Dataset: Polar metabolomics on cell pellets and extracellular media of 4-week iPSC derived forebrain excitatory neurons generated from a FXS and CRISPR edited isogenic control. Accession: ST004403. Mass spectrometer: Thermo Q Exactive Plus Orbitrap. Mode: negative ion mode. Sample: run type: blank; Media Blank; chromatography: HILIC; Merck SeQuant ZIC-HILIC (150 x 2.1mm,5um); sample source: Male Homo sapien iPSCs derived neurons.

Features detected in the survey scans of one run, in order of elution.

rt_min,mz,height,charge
15.12,153.066,2.4e5,-
15.12,156.041,2.3e5,-
15.12,253.085,2.3e5,-
15.12,258.100,2.3e5,-
15.12,72.992,2.3e5,-
15.12,204.052,2.2e5,-
15.12,224.094,2.2e5,-
15.12,223.074,2.2e5,-
15.12,256.084,2.2e5,-
15.12,267.100,2.2e5,-
15.12,231.089,2.2e5,-
15.12,197.058,2.2e5,-
15.12,273.111,2.1e5,-
15.12,201.089,2.1e5,-
15.12,271.095,2.1e5,-
15.12,259.095,2.1e5,-
15.12,174.030,2.1e5,-
15.12,187.073,2.0e5,-
15.12,269.116,2.0e5,-
15.12,217.084,2.0e5,-
15.12,178.073,2.0e5,-
15.12,231.100,2.0e5,-
15.12,195.052,1.9e5,-
15.12,227.105,1.9e5,-
15.12,221.068,1.9e5,-
15.12,168.077,1.9e5,-
15.12,285.111,1.9e5,-
15.12,234.100,1.9e5,-
15.12,106.036,1.8e5,-
15.12,248.079,1.8e5,-
15.12,251.105,1.8e5,-
15.12,229.073,1.8e5,-
15.12,188.082,1.8e5,-
15.12,233.068,1.7e5,-
15.12,257.080,1.7e5,-
15.12,242.068,1.7e5,-
15.12,282.111,1.6e5,-
15.12,112.998,1.6e5,-
15.12,239.069,1.5e5,-
15.12,140.034,1.5e5,-
15.12,283.095,1.5e5,-
15.12,123.066,1.5e5,-
15.12,228.053,1.5e5,-
15.12,238.074,1.4e5,-
15.12,73.016,1.4e5,-
15.12,226.110,1.4e5,-
15.12,294.111,1.4e5,-
15.12,222.078,1.4e5,-
15.12,227.094,1.4e5,-
15.12,235.084,1.4e5,-
15.12,101.034,1.3e5,-
15.12,99.055,1.3e5,-
15.12,233.104,1.3e5,-
15.12,88.003,1.3e5,-
15.12,245.079,1.3e5,-
15.12,223.083,1.3e5,-
15.12,280.096,1.3e5,-
15.12,260.079,1.3e5,-
15.22,121.029,5.1e5,-
15.22,117.020,3.3e5,-
15.25,74.992,2.4e5,-
15.25,328.926,1.5e5,-
15.25,406.903,1.4e5,-
15.25,213.186,1.4e5,-
15.39,136.051,1.0e6,-
15.56,136.051,1.0e6,-
15.56,159.030,1.5e5,-
15.78,94.003,8.9e5,-
15.78,117.020,6.1e5,-
15.78,76.003,5.0e5,-
15.78,76.987,4.1e5,-
15.78,109.003,3.4e5,-
15.78,84.019,3.0e5,-
15.78,115.014,3.0e5,-
15.78,232.084,2.6e5,-
15.78,240.089,2.4e5,-
15.78,72.992,2.0e5,-
15.78,73.016,1.5e5,-
15.78,248.079,1.4e5,-
15.78,223.074,1.3e5,-
15.78,96.019,1.3e5,-
15.87,94.003,9.8e5,-
15.87,117.020,5.5e5,-
15.87,76.003,4.6e5,-
15.87,76.987,4.2e5,-
15.87,115.014,3.2e5,-
15.87,109.003,2.8e5,-
15.87,136.014,2.0e5,-
15.87,129.030,2.0e5,-
15.87,127.014,1.7e5,-
15.87,112.003,1.5e5,-
15.87,121.003,1.4e5,-
15.90,180.957,2.9e5,-
15.90,101.034,1.3e5,-
15.92,196.072,1.3e5,-
15.97,121.029,5.3e5,-
15.99,246.930,1.6e5,-
16.02,117.020,5.5e5,-
16.02,106.048,1.6e5,-
16.02,127.014,1.4e5,-
16.09,229.084,2.8e5,1
16.09,244.084,2.6e5,-
16.09,246.100,2.3e5,-
16.09,230.105,2.3e5,-
16.09,227.069,1.8e5,-
16.09,271.095,1.7e5,-
16.09,201.089,1.4e5,-
16.09,164.057,1.3e5,-
16.12,117.020,6.1e5,-
16.12,220.084,2.2e5,-
16.12,174.041,2.0e5,-
16.12,186.042,1.8e5,-
16.12,139.014,1.7e5,-
16.12,124.014,1.6e5,-
16.12,217.084,1.6e5,-
16.12,209.068,1.6e5,-
16.12,221.068,1.5e5,-
16.12,192.041,1.4e5,-
16.12,168.077,1.4e5,-
16.12,175.025,1.4e5,-
16.12,204.052,1.3e5,-
16.12,145.040,1.3e5,-
16.21,117.020,4.0e5,-
16.28,272.884,2.1e5,-
16.31,195.905,3.5e5,-
16.31,251.105,1.8e5,-
16.33,244.906,1.4e5,-
16.36,230.068,3.0e5,-
16.36,221.068,2.3e5,-
16.36,271.095,2.2e5,-
16.36,256.084,2.1e5,-
16.36,206.057,1.8e5,-
16.36,283.095,1.6e5,-
16.36,239.069,1.6e5,-
16.36,231.100,1.5e5,-
16.36,192.089,1.5e5,-
16.36,227.105,1.4e5,-
16.36,247.084,1.3e5,-
16.38,150.030,1.2e6,-
16.38,111.019,1.1e6,-
16.38,117.020,1.1e6,-
16.38,144.056,1.1e6,-
16.38,177.077,1.1e6,-
16.38,152.046,1.1e6,-
16.38,123.019,1.0e6,-
16.38,214.073,9.8e5,-
16.38,166.061,9.8e5,-
16.38,94.003,9.7e5,-
16.38,138.030,9.5e5,-
16.38,216.089,9.4e5,-
16.38,138.066,9.4e5,-
16.38,198.078,9.4e5,-
16.38,201.078,9.3e5,-
16.38,178.061,9.2e5,-
16.38,120.019,8.8e5,-
16.38,147.030,8.7e5,-
16.38,140.046,8.5e5,-
16.38,191.057,8.5e5,-
16.38,135.030,8.3e5,-
16.38,135.055,8.3e5,-
16.38,113.034,8.2e5,-
16.38,188.057,8.1e5,-
16.38,158.046,8.0e5,-
16.38,146.071,8.0e5,-
16.38,139.050,7.9e5,-
16.38,205.073,7.9e5,-
16.38,173.083,7.8e5,-
16.38,179.057,7.4e5,-
16.38,96.008,7.4e5,-
16.38,176.046,7.3e5,-
16.38,190.073,7.3e5,-
16.38,151.050,7.2e5,-
16.38,184.062,7.2e5,-
16.38,135.019,7.2e5,-
16.38,174.067,7.0e5,-
16.38,228.089,7.0e5,1
16.38,94.029,6.9e5,-
16.38,159.030,6.8e5,-
16.38,132.019,6.7e5,-
16.38,193.073,6.7e5,-
16.38,89.013,6.6e5,-
16.38,108.056,6.4e5,-
16.38,110.024,6.0e5,-
16.38,156.056,5.8e5,-
16.38,200.057,5.7e5,-
16.38,158.035,5.7e5,-
16.38,134.071,5.7e5,-
16.38,210.078,5.7e5,-
16.38,199.062,5.7e5,-
16.38,118.004,5.6e5,-
16.38,203.057,5.6e5,-
16.38,127.050,5.2e5,-
16.38,160.062,5.2e5,-
16.38,137.046,5.1e5,-
16.38,177.041,5.1e5,-
16.38,162.030,5.1e5,-
16.38,142.040,5.0e5,-
16.38,232.084,5.0e5,-
16.38,96.055,5.0e5,-
16.38,185.083,4.9e5,-
16.38,161.082,4.9e5,-
16.38,174.078,4.9e5,-
16.38,217.073,4.8e5,-
16.38,149.035,4.8e5,-
16.38,203.093,4.7e5,-
16.38,76.003,4.6e5,-
16.38,98.035,4.6e5,-
16.38,196.062,4.6e5,-
16.38,190.062,4.6e5,-
16.38,176.057,4.5e5,-
16.38,135.067,4.4e5,-
16.38,162.078,4.4e5,-
16.38,225.089,4.4e5,-
16.38,183.067,4.3e5,-
16.38,226.073,4.3e5,-
16.38,169.051,4.3e5,-
16.38,200.094,4.3e5,-
16.38,241.084,4.3e5,-
16.38,119.060,4.2e5,-
16.38,185.046,4.0e5,-
16.38,126.030,4.0e5,-
16.38,104.024,4.0e5,-
16.38,151.062,4.0e5,-
16.38,141.030,3.9e5,-
16.38,143.035,3.9e5,-
16.38,191.093,3.9e5,-
16.38,165.077,3.8e5,-
16.38,255.100,3.8e5,-
16.38,230.105,3.8e5,-
16.38,180.077,3.7e5,-
16.38,168.041,3.7e5,-
16.38,219.088,3.7e5,-
16.38,220.084,3.7e5,-
16.38,211.073,3.7e5,-
16.38,123.030,3.7e5,-
16.38,164.082,3.7e5,-
16.38,244.084,3.7e5,-
16.38,115.029,3.7e5,-
16.38,243.100,3.7e5,-
16.38,119.035,3.6e5,-
16.38,229.084,3.6e5,-
16.38,176.082,3.6e5,-
16.38,79.029,3.6e5,-
16.38,117.045,3.5e5,-
16.38,246.100,3.5e5,-
16.38,199.073,3.5e5,-
16.38,76.987,3.4e5,-
16.38,165.041,3.4e5,-
16.38,240.089,3.3e5,-
16.38,242.105,3.3e5,-
16.38,182.056,3.3e5,-
16.38,155.045,3.2e5,-
16.38,100.003,3.2e5,-
16.38,194.057,3.1e5,-
16.38,158.072,3.1e5,-
16.38,153.030,3.1e5,-
16.38,267.100,3.0e5,-
16.38,94.040,3.0e5,-
16.38,253.085,2.9e5,-
16.38,115.014,2.8e5,-
16.38,126.019,2.8e5,-
16.38,84.019,2.8e5,-
16.38,139.014,2.7e5,-
16.38,180.041,2.7e5,-
16.38,231.089,2.6e5,-
16.38,258.100,2.5e5,-
16.38,174.041,2.4e5,-
16.38,141.066,2.3e5,-
16.38,167.057,2.2e5,-
16.38,224.094,2.2e5,-
16.38,234.100,2.2e5,-
16.38,229.073,2.2e5,-
16.38,259.095,2.1e5,-
16.38,223.074,2.1e5,-
16.38,257.116,2.1e5,-
16.38,164.057,2.0e5,-
16.38,269.116,2.0e5,-
16.38,222.078,2.0e5,-
16.38,141.020,2.0e5,-
16.38,242.068,1.9e5,-
16.38,245.079,1.9e5,-
16.38,168.077,1.9e5,-
16.38,227.069,1.9e5,-
16.38,285.111,1.9e5,-
16.38,112.003,1.9e5,-
16.38,235.084,1.8e5,-
16.38,282.111,1.8e5,-
16.38,233.068,1.8e5,-
16.38,273.111,1.8e5,-
16.38,248.079,1.7e5,-
16.38,198.042,1.7e5,-
16.38,260.116,1.7e5,-
16.38,188.082,1.7e5,-
16.38,139.061,1.7e5,-
16.38,238.074,1.6e5,-
16.38,243.089,1.6e5,1
16.38,85.003,1.6e5,-
16.38,262.095,1.5e5,-
16.38,281.116,1.5e5,-
16.38,257.080,1.5e5,-
16.38,254.105,1.5e5,-
16.38,227.094,1.4e5,-
16.38,297.111,1.4e5,-
16.38,233.104,1.4e5,-
16.38,274.095,1.4e5,-
16.38,228.053,1.4e5,-
16.38,192.052,1.3e5,-
16.38,224.058,1.3e5,-
16.38,266.116,1.3e5,-
16.38,226.085,1.3e5,-
16.38,223.083,1.3e5,-
16.38,179.093,1.3e5,-
